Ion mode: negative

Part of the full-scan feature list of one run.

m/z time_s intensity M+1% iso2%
340.835 888 2.0e1 - -
925.221 889 1.5e1 - -
125.924 889 1.2e1 - -
145.966 889 1.0e1 - -
202.882 890 2.7e1 - -
353.190 891 2.4e1 - -
182.930 891 2.4e1 - -
126.904 891 1.3e1 - -
241.854 892 2.4e1 - -
144.917 892 2.4e1 - -
102.963 892 1.3e1 - -
240.897 893 3.2e1 - -
167.966 894 1.0e1 - -
834.500 895 1.5e1 - -
244.851 896 3.8e1 - -
243.854 896 2.7e1 - -
199.850 896 2.4e1 - -
278.860 896 1.9e1 - -
293.168 897 1.8e1 - -
134.891 898 3.3e1 - -
181.892 898 1.2e1 - -
222.855 898 9.8e0 - -
240.901 899 2.4e1 - -
196.898 899 1.3e1 - -
216.844 900 1.4e1 - -
243.809 902 1.3e1 - -
181.935 902 1.1e1 - -
474.145 904 1.3e1 - -
280.858 904 9.1e0 - -
178.936 905 3.6e1 - -
190.882 905 1.8e1 - -
244.855 906 3.6e1 - -
143.896 906 2.2e1 - -
182.926 906 1.6e1 - -
145.895 907 1.6e1 - -
126.901 907 1.3e1 - -
476.141 907 8.9e0 - -
234.865 908 3.2e1 - -
833.487 908 3.1e1 - -
237.864 908 2.7e1 - -
293.171 908 1.7e1 - -
140.895 909 2.3e1 - -
264.809 909 1.6e1 - -
144.888 910 3.2e1 - -
176.850 910 2.1e1 - -
184.884 910 1.6e1 - -
262.809 911 3.2e1 - -
200.847 912 2.4e1 - -
143.891 912 2.4e1 - -
140.893 912 1.8e1 - -
256.809 912 1.7e1 - -
199.845 913 2.8e1 - -
148.895 913 1.7e1 - -
262.812 914 3.1e1 - -
125.926 914 1.3e1 - -
200.885 915 3.6e1 - -
146.893 915 3.3e1 - -
188.879 915 1.5e1 - -
239.861 916 2.2e1 - -
637.123 916 1.8e1 - -
241.858 917 2.1e1 - -
457.303 918 3.6e1 - -
190.876 919 2.0e1 - -
136.887 919 1.6e1 - -
244.818 920 1.3e1 - -
925.197 922 3.3e1 - -
178.939 922 2.7e1 - -
274.780 922 1.2e1 - -
167.871 923 1.8e1 - -
471.139 923 9.1e0 - -
190.879 924 2.1e1 - -
182.984 924 1.0e1 - -
184.884 925 1.4e1 - -
362.730 925 1.3e1 - -
190.884 926 2.0e1 - -
927.192 926 1.5e1 - -
127.926 926 7.7e0 - -
118.923 927 3.1e1 - -
246.857 927 1.3e1 - -
114.930 928 2.8e1 - -
143.893 928 2.3e1 - -
236.862 928 2.1e1 - -
176.845 928 2.0e1 - -
258.807 928 1.8e1 - -
125.926 928 1.3e1 - -
169.872 930 2.1e1 - -
178.836 930 1.9e1 - -
102.930 931 1.9e1 - -
293.167 931 1.5e1 - -
485.266 932 3.4e1 - -
242.861 932 3.0e1 - -
174.856 932 2.5e1 - -
593.144 932 1.9e1 - -
132.920 932 1.0e1 - -
325.174 933 3.4e1 - -
200.850 933 3.1e1 - -
118.920 933 2.6e1 - -
239.860 934 2.2e1 - -
196.895 934 1.3e1 - -
136.889 935 2.0e1 - -
256.813 935 1.5e1 - -
237.865 936 2.0e1 - -
477.153 936 1.5e1 - -
926.200 937 3.8e1 - -
259.810 937 2.0e1 - -
178.839 937 1.9e1 - -
126.899 937 1.4e1 - -
714.154 938 3.7e1 - -
239.864 938 2.3e1 - -
264.810 938 1.6e1 - -
118.923 939 2.8e1 - -
325.169 940 2.4e1 - -
198.886 942 2.3e1 - -
789.187 942 1.5e1 - -
190.881 943 1.9e1 - -
807.607 943 1.4e1 - -
485.273 944 3.7e1 - -
238.859 944 3.3e1 - -
278.973 944 1.9e1 - -
234.808 945 1.3e1 - -
357.149 946 3.7e1 - -
255.225 946 2.8e1 - -
178.836 946 2.3e1 - -
237.861 946 2.2e1 - -
126.902 946 1.7e1 - -
811.167 946 1.5e1 - -
760.596 946 1.5e1 - -
174.854 946 1.3e1 - -
144.887 947 3.5e1 - -
262.816 947 2.0e1 - -
234.812 947 2.0e1 - -
806.613 947 1.4e1 - -
503.111 947 1.3e1 - -
182.983 948 1.7e1 - -
322.765 948 1.3e1 - -
293.166 949 1.9e1 - -
167.874 949 1.7e1 - -
187.879 949 1.0e1 - -
339.794 950 6.1e0 - -
143.893 951 1.8e1 - -
806.178 951 1.0e1 - -
517.112 951 1.0e1 - -
161.887 952 3.3e1 - -
136.888 952 2.2e1 - -
593.139 952 2.0e1 - -
182.979 952 1.8e1 - -
135.891 952 8.3e0 - -
158.932 952 7.7e0 - -
198.887 953 2.3e1 - -
128.033 953 8.1e0 - -
216.851 954 2.3e1 - -
218.819 954 2.1e1 - -
715.151 954 2.0e1 - -
242.859 954 1.9e1 - -
259.802 954 1.3e1 - -
156.887 955 2.2e1 - -
425.359 955 1.5e1 - -
238.862 956 2.7e1 - -
593.133 956 2.2e1 - -
691.518 956 1.8e1 - -
198.854 956 1.3e1 - -
255.220 956 5.1e0 - -
485.262 957 2.8e1 - -
274.782 957 1.4e1 - -
167.871 957 1.4e1 - -
136.885 958 1.8e1 - -
180.934 958 1.6e1 - -
101.967 958 7.1e0 - -
159.888 959 2.8e1 - -
789.187 959 2.4e1 - -
261.807 959 1.9e1 - -
262.809 959 1.8e1 - -
169.978 959 1.6e1 - -
637.142 959 1.5e1 - -
234.866 959 1.4e1 - -
397.211 959 1.3e1 - -
145.894 959 1.3e1 - -
725.409 960 3.8e1 - -
132.919 960 2.0e1 - -
264.808 960 9.6e0 - -
161.887 962 2.5e1 - -
174.858 962 1.3e1 - -
302.766 963 7.1e0 - -
691.520 964 1.9e1 - -
283.771 964 1.2e1 - -
790.195 964 1.1e1 - -
259.811 964 9.1e0 - -
167.873 965 1.1e1 - -
144.918 966 2.5e1 - -
278.979 966 2.1e1 - -
433.316 966 2.0e1 - -
143.891 966 1.1e1 - -
258.969 966 1.1e1 - -
325.178 967 2.3e1 - -
136.888 967 1.9e1 - -
714.165 968 2.9e1 - -
485.263 968 2.8e1 - -
198.857 968 1.7e1 - -
128.032 968 6.8e0 - -
178.838 969 2.6e1 - -
789.174 969 1.4e1 - -
135.895 969 1.1e1 - -
216.846 970 2.4e1 - -
144.881 970 1.9e1 - -
114.931 970 1.9e1 - -
146.893 970 1.7e1 - -
116.185 970 1.3e1 - -
368.963 970 1.2e1 - -
198.889 970 1.1e1 - -
169.873 971 1.9e1 - -
237.858 971 1.2e1 - -
262.810 971 1.1e1 - -
201.847 972 2.9e1 - -
927.201 972 2.3e1 - -
637.132 972 2.0e1 - -
293.167 972 1.9e1 - -
593.143 972 1.8e1 - -
805.177 972 1.4e1 - -
169.982 974 1.8e1 - -
280.770 974 7.1e0 - -
102.927 975 1.7e1 - -
219.974 976 2.6e1 - -
116.180 976 1.4e1 - -
245.810 976 1.2e1 - -
318.982 976 8.1e0 - -
218.819 977 2.8e1 - -
293.175 977 2.7e1 - -
325.169 977 2.2e1 - -
126.897 977 1.7e1 - -
220.817 977 1.5e1 - -
425.349 978 2.7e1 - -
216.843 979 2.6e1 - -
485.262 979 2.3e1 - -
236.806 979 1.5e1 - -
1001.233 979 1.4e1 - -
645.508 979 1.0e1 - -
185.859 979 9.1e0 - -
197.851 979 7.1e0 - -
164.892 981 1.8e1 - -
169.869 981 1.3e1 - -
116.769 981 5.1e0 - -
183.844 981 5.1e0 - -
234.812 982 3.9e1 - -
270.772 982 2.1e1 - -
429.278 982 4.1e0 - -
132.919 983 1.7e1 - -
176.841 983 1.7e1 - -
235.811 983 1.3e1 - -
1003.208 984 6.1e0 - -
123.896 984 5.1e0 - -
218.816 985 3.3e1 - -
325.174 985 2.2e1 - -
789.183 985 1.8e1 - -
258.974 985 1.7e1 - -
399.694 985 9.7e0 - -
757.406 986 3.5e1 - -
1002.228 986 1.3e1 - -
265.139 986 1.0e1 - -
638.129 986 7.1e0 - -
116.183 987 2.1e1 - -
236.809 987 2.0e1 - -
136.886 987 1.5e1 - -
283.773 987 1.3e1 - -
397.212 988 3.6e1 - -
102.929 988 1.5e1 - -
805.589 989 3.9e1 - -
219.973 989 2.0e1 - -
692.507 989 1.4e1 - -
180.988 989 1.0e1 - -
309.162 989 5.1e0 - -
691.516 990 2.5e1 - -
790.203 990 1.2e1 - -
180.983 990 8.1e0 - -
162.888 991 2.9e1 - -
669.437 991 2.3e1 - -
258.967 991 1.7e1 - -
245.813 991 1.0e1 - -
382.712 991 1.0e1 - -
188.878 992 8.1e0 - -
325.171 993 2.5e1 - -
125.925 993 1.7e1 - -
452.313 993 1.5e1 - -
197.851 993 1.3e1 - -
382.699 993 9.1e0 - -
299.760 993 8.1e0 - -
198.856 994 2.0e1 - -
268.778 994 1.3e1 - -
609.128 994 6.1e0 - -
715.166 995 1.7e1 - -
169.873 995 1.5e1 - -
220.815 995 1.3e1 - -
278.976 996 3.0e1 - -
156.890 996 1.6e1 - -
202.849 996 1.5e1 - -
146.895 996 1.5e1 - -
130.989 996 8.1e0 - -
168.982 998 1.2e1 - -
383.691 999 4.0e1 - -
220.818 999 1.3e1 - -
425.084 999 1.3e1 - -
144.880 1000 2.7e1 - -
160.886 1000 1.9e1 - -
760.583 1000 1.4e1 - -
202.855 1000 1.3e1 - -
299.767 1000 1.2e1 - -
182.983 1002 3.9e1 - -
219.978 1002 2.7e1 - -
789.182 1002 1.9e1 - -
806.593 1003 3.0e1 - -
759.595 1003 2.6e1 - -
270.767 1003 1.4e1 - -
230.977 1003 8.1e0 - -
805.180 1004 1.4e1 - -
262.810 1004 5.1e0 - -
278.977 1005 3.8e1 - -
184.860 1005 3.2e1 - -
158.890 1005 1.3e1 - -
258.972 1006 2.4e1 - -
927.206 1006 1.9e1 - -
486.263 1006 1.2e1 - -
795.155 1006 4.1e0 - -
691.507 1007 3.0e1 - -
178.834 1007 2.4e1 - -
102.932 1007 1.4e1 - -
201.850 1008 2.9e1 - -
1001.227 1008 2.0e1 - -
160.891 1008 1.9e1 - -
790.183 1008 1.1e1 - -
714.175 1010 3.0e1 - -
593.138 1010 1.8e1 - -
639.469 1010 1.3e1 - -
219.974 1011 2.8e1 - -
760.592 1011 2.2e1 - -
156.886 1011 1.3e1 - -
176.836 1011 1.0e1 - -
228.840 1011 8.2e0 - -
135.892 1012 8.2e0 - -
159.889 1013 2.1e1 - -
789.196 1014 1.5e1 - -
143.893 1014 9.1e0 - -
461.073 1014 6.1e0 - -
116.603 1014 6.1e0 - -
286.987 1015 6.1e0 - -
201.853 1016 3.0e1 - -
667.507 1016 1.3e1 - -
161.888 1017 1.8e1 - -
283.775 1017 9.1e0 - -
318.983 1017 7.1e0 - -
201.850 1018 3.9e1 - -
637.125 1018 2.2e1 - -
130.986 1018 1.4e1 - -
216.846 1018 1.4e1 - -
268.770 1018 1.3e1 - -
166.987 1018 5.1e0 - -
162.887 1019 3.1e1 - -
169.871 1019 2.0e1 - -
164.889 1019 1.7e1 - -
397.217 1020 2.4e1 - -
645.510 1020 2.0e1 - -
234.812 1020 1.9e1 - -
167.872 1020 1.8e1 - -
158.887 1020 1.6e1 - -
156.889 1020 1.4e1 - -
737.543 1020 1.0e1 - -
691.500 1021 2.6e1 - -
517.121 1021 9.1e0 - -
180.983 1021 8.1e0 - -
919.668 1021 7.1e0 - -
923.185 1021 5.8e0 - -
142.881 1022 1.8e1 - -
681.519 1022 1.5e1 - -
180.832 1022 9.6e0 - -
144.882 1023 2.2e1 - -
927.224 1023 1.7e1 - -
695.512 1023 1.3e1 - -
685.158 1023 7.1e0 - -
881.177 1023 4.1e0 - -
185.854 1024 7.7e0 - -
692.513 1025 2.1e1 - -
102.930 1025 1.5e1 - -
765.569 1025 9.1e0 - -
709.528 1026 2.0e1 - -
668.495 1026 6.1e0 - -
714.165 1027 3.8e1 - -
791.190 1027 1.1e1 - -
190.879 1027 8.1e0 - -
425.089 1028 1.9e1 - -
128.030 1028 8.1e0 - -
218.979 1028 7.4e0 - -
646.521 1028 7.4e0 - -
384.698 1029 1.9e1 - -
761.597 1029 1.5e1 - -
270.770 1029 1.5e1 - -
947.170 1029 1.1e1 - -
428.983 1029 8.1e0 - -
339.182 1029 5.1e0 - -
132.915 1031 1.5e1 - -
198.855 1031 1.4e1 - -
180.987 1031 1.4e1 - -
717.544 1031 7.1e0 - -
